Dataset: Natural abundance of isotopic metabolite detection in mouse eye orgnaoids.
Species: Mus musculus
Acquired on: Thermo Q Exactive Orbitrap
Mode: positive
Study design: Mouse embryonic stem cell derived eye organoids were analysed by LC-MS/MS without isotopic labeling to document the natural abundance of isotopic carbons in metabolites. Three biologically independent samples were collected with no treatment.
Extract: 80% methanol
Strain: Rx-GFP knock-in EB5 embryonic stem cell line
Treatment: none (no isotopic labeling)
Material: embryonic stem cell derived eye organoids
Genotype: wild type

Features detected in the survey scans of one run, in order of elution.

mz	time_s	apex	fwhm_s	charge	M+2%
231.1621	565	6.6e4	52	-	-
98.0599	565	6.1e4	13	-	-
164.0666	565	5.8e4	15	-	-
225.1698	565	5.7e4	21	-	-
227.1851	565	5.5e4	15	-	-
60.0558	567	2.0e5	47	-	-
111.0260	567	7.9e4	7	-	-
123.0597	567	7.1e4	25	-	-
173.1468	567	6.3e4	16	-	-
124.0869	568	1.8e5	127	-	-
207.0803	568	7.2e4	25	-	-
146.0186	570	1.4e5	44	-	-
185.0587	570	8.6e4	70	-	-
96.0443	570	6.7e4	62	-	-
183.0612	572	5.1e5	189	-	-
298.1140	572	3.4e5	16	-	-
216.0863	572	2.4e5	15	-	-
214.0492	572	2.4e5	28	-	-
236.1599	572	1.2e5	95	-	-
247.1658	572	1.2e5	56	-	-
279.2538	572	1.1e5	162	-	-
203.1391	572	1.1e5	57	-	-
213.9991	572	8.8e4	20	-	-
202.1534	572	7.5e4	70	-	-
233.0436	572	6.6e4	11	-	-
185.1382	572	6.5e4	11	-	-
310.1127	572	6.2e4	10	-	-
190.1437	572	5.0e4	10	-	-
145.1336	573	4.6e5	186	-	-
173.0228	573	2.4e5	26	-	-
146.1100	573	2.3e5	144	-	-
122.0269	573	2.1e5	28	-	-
161.1284	573	2.0e5	75	-	-
185.1295	573	1.6e5	215	-	-
214.1641	573	1.4e5	75	-	-
205.1550	573	1.4e5	167	-	-
111.0262	573	1.3e5	7	-	-
200.1931	573	1.2e5	124	-	-
145.0965	573	1.2e5	183	-	-
203.1306	573	1.1e5	96	-	-
143.1181	573	1.0e5	72	-	-
170.1551	573	1.0e5	152	-	-
216.1799	573	9.4e4	123	-	-
206.1308	573	8.5e4	26	-	-
153.1124	573	7.7e4	41	-	-
158.1540	573	7.2e4	21	-	-
198.1225	573	6.9e4	41	-	-
187.1448	573	6.8e4	41	-	-
162.1222	573	6.0e4	23	-	-
126.0913	573	5.3e4	11	-	-
168.0654	573	5.2e4	11	-	-
164.1204	573	4.9e4	10	-	-
136.9399	575	1.2e5	44	-	-
112.8957	577	3.0e5	8	-	-
163.0711	577	1.7e5	13	-	-
135.0026	577	1.6e5	56	-	-
134.1173	577	8.5e4	39	-	-
111.0552	577	6.4e4	25	-	-
234.1096	578	1.8e5	25	-	-
213.0717	578	1.7e5	23	-	-
90.0576	578	1.5e5	31	-	-
111.0256	578	1.2e5	11	-	-
235.1020	578	1.0e5	16	-	-
162.9975	578	1.0e5	13	-	-
110.0306	578	9.4e4	16	-	-
223.0564	578	8.4e4	8	-	-
221.0436	578	8.0e4	13	-	-
194.0273	578	7.0e4	10	-	-
150.0773	580	1.3e5	31	-	-
159.1226	581	1.2e5	33	-	-
140.0948	581	9.0e4	8	-	-
132.1208	581	7.7e4	21	-	-
230.1862	581	5.3e4	18	-	-
189.1231	583	6.5e5	29	-	-
227.0789	583	4.6e5	21	1	-
147.1683	583	4.1e5	72	-	-
153.9907	583	3.6e5	28	-	-
134.0186	583	2.3e5	20	-	-
211.1049	583	2.0e5	23	-	-
214.0640	583	1.7e5	28	-	-
253.2383	583	1.6e5	64	-	-
218.1859	583	1.3e5	57	-	-
169.9646	583	1.3e5	26	-	-
263.0101	583	1.1e5	20	-	-
149.9926	583	9.8e4	16	-	-
235.0536	583	9.4e4	20	-	-
155.0812	583	8.8e4	93	-	-
338.1815	583	8.3e4	11	-	-
151.0863	583	7.5e4	54	-	-
114.0701	583	7.3e4	15	-	-
152.0219	583	7.2e4	18	-	-
265.0967	583	7.0e4	11	-	-
124.0391	583	6.4e4	29	-	-
173.1470	583	6.3e4	15	-	-
105.0698	583	5.6e4	13	-	-
227.1386	585	3.0e5	41	-	-
257.1241	585	1.8e5	16	-	-
262.9978	585	1.8e5	28	-	-
120.1016	585	1.2e5	47	-	-
110.0308	585	1.2e5	18	-	-
284.9921	585	8.5e4	15	-	-
141.1384	585	7.8e4	75	-	-
148.0425	585	7.3e4	16	-	-
186.1132	585	7.1e4	28	-	-
164.0666	585	6.1e4	21	-	-
111.0263	586	1.3e5	10	-	-
132.0707	586	1.2e5	18	-	-
351.0679	588	3.8e5	23	-	-
131.0815	588	3.7e5	38	-	-
134.0809	588	3.4e5	209	-	-
201.1232	588	1.4e5	39	-	-
110.0230	588	1.3e5	29	-	-
122.0764	588	1.0e5	11	-	-
114.0620	588	9.2e4	67	-	-
122.0853	588	7.6e4	10	-	-
345.2487	588	7.3e4	11	-	-
318.1653	588	6.4e4	7	-	-
251.0543	590	4.4e5	16	-	-
120.0599	590	3.1e5	20	-	-
217.1180	590	2.2e5	15	-	-
136.0481	590	1.8e5	23	-	-
247.1284	590	1.7e5	28	-	-
273.0364	590	1.4e5	11	-	-
370.1118	590	9.3e4	8	-	-
253.0515	590	7.7e4	8	-	-
123.0595	591	6.4e4	20	-	-
211.1542	591	6.3e4	13	-	-
147.1125	593	4.5e5	61	-	-
163.0533	593	3.8e5	49	-	-
227.1134	593	1.9e5	18	-	-
335.0940	593	1.8e5	16	-	-
224.0376	593	1.6e5	28	-	-
132.0827	593	1.5e5	16	-	-
180.1050	593	1.2e5	51	-	-
118.0906	593	1.1e5	31	-	-
314.1706	593	1.1e5	15	-	-
91.0519	593	8.3e4	24	-	-
186.0734	593	8.3e4	15	-	-
154.0584	595	3.4e5	20	-	-
118.0775	595	3.3e5	21	-	-
178.0708	595	2.4e5	23	-	-
133.0736	595	1.9e5	21	-	-
283.0745	595	1.6e5	23	-	-
151.0973	595	1.3e5	15	-	-
312.1659	595	1.3e5	10	-	-
118.0827	595	1.3e5	56	-	-
123.0402	595	1.0e5	127	-	-
120.0903	595	8.8e4	36	-	-
125.1072	595	7.5e4	29	-	-
149.0708	595	7.2e4	16	-	-
133.0873	596	1.9e5	93	-	-
220.0189	596	1.8e5	13	-	-
115.0502	596	1.0e5	114	-	-
175.1076	596	9.3e4	29	-	-
120.0607	598	6.8e5	13	-	-
142.0473	598	1.4e5	16	-	-
89.0709	598	1.2e5	158	-	-
176.0916	598	1.2e5	178	-	-
120.0587	599	1.8e5	26	-	-
129.0738	599	1.3e5	137	-	-
228.1796	599	1.3e5	131	-	-
120.0565	599	1.2e5	26	-	-
263.0871	599	1.2e5	8	-	-
242.0532	599	1.0e5	16	-	-
158.0212	599	1.0e5	25	-	-
120.0527	599	8.9e4	13	-	-
134.0446	599	8.5e4	10	-	-
190.1533	599	8.4e4	39	-	-
263.1969	599	7.3e4	15	-	-
138.0579	599	7.0e4	15	-	-
95.0438	599	6.6e4	24	-	-
60.0810	599	6.6e4	28	-	-
156.1395	599	6.3e4	21	-	-
143.1273	601	7.0e5	150	-	-
261.0928	601	5.9e5	20	-	-
125.0708	601	4.3e5	75	-	-
170.0324	601	4.1e5	29	-	-
162.1123	601	4.1e5	21	-	-
161.0916	601	3.8e5	18	-	-
214.0674	601	3.5e5	18	-	-
177.1238	601	2.5e5	97	-	-
131.0913	601	2.5e5	38	-	-
152.1065	601	2.4e5	180	-	-
349.1169	601	2.1e5	20	-	-
156.0765	601	2.1e5	26	-	-
402.1325	601	1.9e5	20	-	-
345.2236	601	1.7e5	20	-	-
233.0766	601	1.7e5	15	-	-
97.0760	601	1.7e5	39	-	-
171.1584	601	1.6e5	98	-	-
155.1177	601	1.6e5	267	-	-
128.1085	601	1.6e5	93	-	-
147.1481	601	1.4e5	136	-	-
132.0841	601	1.3e5	51	-	-
237.1722	601	1.3e5	188	-	-
194.1285	601	1.2e5	175	-	-
436.1401	601	1.1e5	10	-	-
127.1050	601	9.9e4	121	-	-
143.0999	601	9.0e4	36	-	-
178.1078	601	7.9e4	15	-	-
184.0731	601	7.5e4	20	-	-
119.0822	601	7.4e4	43	-	-
184.1708	601	7.2e4	11	-	-
182.1641	601	7.1e4	13	-	-
230.1861	601	5.7e4	13	-	-
250.0811	603	6.2e5	20	-	-
118.0611	603	5.4e5	18	-	-
120.0619	603	5.2e5	11	-	-
244.0940	603	3.5e5	11	-	-
120.0712	603	3.3e5	16	-	-
260.1965	603	2.9e5	13	-	-
258.0931	603	2.1e5	18	-	-
270.1444	603	2.0e5	20	-	-
143.0811	603	1.7e5	41	-	-
243.1084	603	1.7e5	8	-	-
284.1599	603	1.7e5	18	-	-
115.0632	603	1.6e5	170	-	-
310.1754	603	1.4e5	21	-	-
145.1083	603	1.1e5	31	-	-
217.1291	603	1.1e5	23	-	-
158.0295	603	1.0e5	23	-	-
132.1093	603	1.0e5	70	-	-
244.1289	603	9.6e4	11	-	-
235.9927	603	8.5e4	10	-	-
291.6395	603	8.3e4	62	-	-
218.0331	603	8.1e4	6	-	-
231.1525	603	7.7e4	13	-	-
422.1051	604	4.7e5	16	-	-
199.0561	604	3.5e5	28	-	-
243.0822	604	3.1e5	26	-	-
217.0666	604	2.5e5	20	-	-
130.0628	604	1.8e5	15	-	-
227.2227	604	1.6e5	72	-	-
406.1310	604	1.6e5	18	-	-
253.1292	604	1.3e5	18	-	-
179.0482	604	1.2e5	25	-	-
282.0500	604	1.1e5	11	-	-
375.2341	604	1.1e5	18	-	-
133.0987	604	1.0e5	10	-	-
173.0403	604	9.5e4	16	-	-
173.1103	604	8.9e4	186	-	-
98.0600	604	8.5e4	39	-	-
138.0660	604	8.4e4	137	-	-
168.1124	604	7.9e4	28	-	-
102.1017	604	6.1e4	25	-	-
175.1189	606	3.7e5	36	-	-
449.1178	606	2.1e5	15	-	-
106.0821	606	2.0e5	26	-	-
129.0697	606	2.0e5	16	-	-
129.0606	606	1.9e5	13	-	-
120.0724	606	1.8e5	20	-	-
129.0710	606	1.6e5	20	-	-
224.0877	606	1.4e5	92	-	-
129.0737	606	1.4e5	34	-	-
234.1808	606	1.2e5	31	-	-
120.1016	606	1.1e5	23	-	-
666.1295	606	1.1e5	10	-	-
375.0974	606	1.0e5	46	-	-
171.1125	606	9.5e4	49	-	-
263.0903	606	8.2e4	21	-	-
302.1190	606	8.1e4	11	-	-
211.1541	606	7.4e4	13	-	-
227.1852	606	7.2e4	31	-	-
185.0587	606	7.1e4	20	-	-
356.1571	606	6.6e4	13	-	-
173.0919	608	5.5e5	13	-	-
213.0979	608	2.3e5	13	-	-
299.0485	608	9.4e4	13	-	-
188.0349	609	5.7e5	21	-	-
207.0612	609	7.8e4	15	-	-
100.1120	609	6.7e4	25	-	-
240.0115	613	1.7e5	18	-	-
164.1280	613	1.1e5	67	-	-
180.0031	614	6.4e5	34	-	-
106.0899	614	2.6e5	25	-	-
230.1578	614	1.8e5	75	-	-
107.0832	614	1.0e5	21	-	-
87.0440	614	9.0e4	23	-	-
308.0974	616	1.9e5	10	-	-
308.1091	616	8.3e4	10	-	-
211.1438	616	7.7e4	90	-	-
147.1621	616	7.3e4	11	-	-
96.0443	616	5.9e4	13	-	-
150.0943	618	3.0e5	39	-	-
191.1394	618	2.9e5	68	-	-
183.1126	618	2.4e5	96	-	-
182.0922	618	2.4e5	24	-	-
117.0658	618	1.4e5	25	-	-
142.1241	618	1.3e5	113	-	-
165.1046	618	1.3e5	82	-	-
233.1129	618	1.0e5	8	-	-
166.0454	618	9.9e4	10	-	-
124.0522	618	9.9e4	114	-	-
171.0865	618	5.9e4	18	-	-
148.0535	619	2.9e5	13	-	-
106.0891	619	1.8e5	31	-	-
289.0877	619	1.5e5	10	-	-
260.2433	619	1.1e5	59	-	-
195.9853	619	1.1e5	10	-	-
169.0582	619	1.0e5	20	-	-
206.1480	619	7.5e4	34	-	-
174.1125	619	6.1e4	11	-	-
74.0236	621	1.3e5	20	-	-
133.0986	621	1.1e5	13	-	-
75.0263	621	1.0e5	16	-	-
194.9665	621	7.6e4	11	-	-
124.0869	622	1.5e5	54	-	-
130.0442	622	1.4e5	11	-	-
105.0739	622	1.0e5	36	-	-
139.1228	622	9.0e4	49	-	-
169.1334	622	8.3e4	42	-	-
168.0488	624	7.2e5	18	-	-
149.0265	624	6.1e5	20	-	-
310.0862	624	4.7e5	34	-	-
149.0575	624	3.6e5	13	-	-
230.0507	624	3.2e5	16	-	-
132.0971	624	2.7e5	72	-	-
317.0822	624	2.7e5	13	-	-
101.0710	624	2.5e5	31	-	-
225.9907	624	2.2e5	24	-	-
348.0430	624	2.1e5	24	-	-
147.0701	624	1.6e5	21	-	-
211.0562	624	1.6e5	16	-	-
166.0457	624	1.5e5	6	-	-
355.0380	624	1.5e5	13	-	-
252.0825	624	1.4e5	16	-	-
165.1045	624	1.3e5	19	-	-
143.1181	624	1.2e5	33	-	-
204.1427	624	1.1e5	121	-	-
231.0972	624	1.1e5	16	-	-
149.0803	624	1.1e5	18	-	-
114.0621	624	1.1e5	24	-	-
121.0648	624	1.0e5	60	-	-
123.0505	624	1.0e5	100	-	-
316.0980	624	9.5e4	11	-	-
114.0913	624	9.2e4	100	-	-
202.1534	624	8.9e4	18	-	-
80.0494	624	8.8e4	24	-	-
190.1437	624	8.4e4	18	-	-
218.1490	624	7.8e4	6	-	-
215.1483	624	7.1e4	10	-	-
263.1968	624	6.5e4	8	-	-
148.0664	626	5.7e5	16	1	-
144.1308	626	2.0e5	57	-	-
157.1519	626	1.9e5	217	-	-
193.1187	626	1.6e5	116	-	-
265.1234	626	1.6e5	29	-	-
130.0549	626	1.6e5	18	-	-
131.0338	626	1.6e5	15	-	-
159.1226	626	1.5e5	69	-	-
157.1154	626	1.4e5	145	-	-
169.0969	626	1.3e5	220	-	-
130.0540	626	1.2e5	18	-	-
116.1084	626	1.1e5	69	-	-
147.0941	626	9.1e4	38	-	-
204.1688	626	6.5e4	16	-	-
139.0977	627	5.7e5	11	-	-
148.0553	627	4.9e5	11	-	-
393.0062	627	1.6e5	15	-	-
133.0985	627	1.0e5	10	-	-
198.0943	627	7.9e4	26	-	-
145.1430	627	7.1e4	10	-	-
371.0246	629	4.5e5	11	-	-
148.0520	629	2.6e5	16	-	-
130.0458	629	1.5e5	8	-	-
149.0660	629	1.3e5	11	-	-
179.1016	629	1.1e5	212	-	-
147.0713	629	1.1e5	18	-	-
118.0904	629	9.7e4	11	-	-
347.0500	630	3.0e5	21	-	-
268.0064	630	2.3e5	15	-	-
370.0404	630	1.9e5	13	-	-
296.0479	630	1.8e5	16	-	-
448.9341	630	1.7e5	10	-	-
426.9732	630	1.4e5	11	-	-
305.9617	630	1.1e5	10	-	-
188.0400	630	9.2e4	16	-	-
66.2767	630	7.9e4	16	-	-
446.9363	632	5.9e5	11	-	-
210.9403	632	5.8e5	16	-	-
407.9963	632	4.3e5	11	-	-
245.9539	632	3.3e5	21	-	-
265.1263	632	3.0e5	29	-	-
522.2138	632	2.7e5	8	-	-
421.9581	632	2.6e5	18	-	-
410.9782	632	1.8e5	10	-	-
480.0893	632	1.8e5	7	-	-
229.0666	632	1.7e5	24	-	-
136.9333	632	1.6e5	18	-	-
215.1676	632	1.6e5	142	-	-
179.1394	632	1.6e5	103	-	-
481.0742	632	1.5e5	11	-	-
430.9623	632	1.4e5	13	-	-
160.1257	632	1.4e5	21	-	-
194.1584	632	1.3e5	212	-	-
197.9752	632	1.2e5	31	-	-
141.1205	632	1.2e5	41	-	-
135.1029	632	1.1e5	65	-	-
154.1055	632	1.1e5	49	-	-
230.1134	632	1.0e5	8	-	-
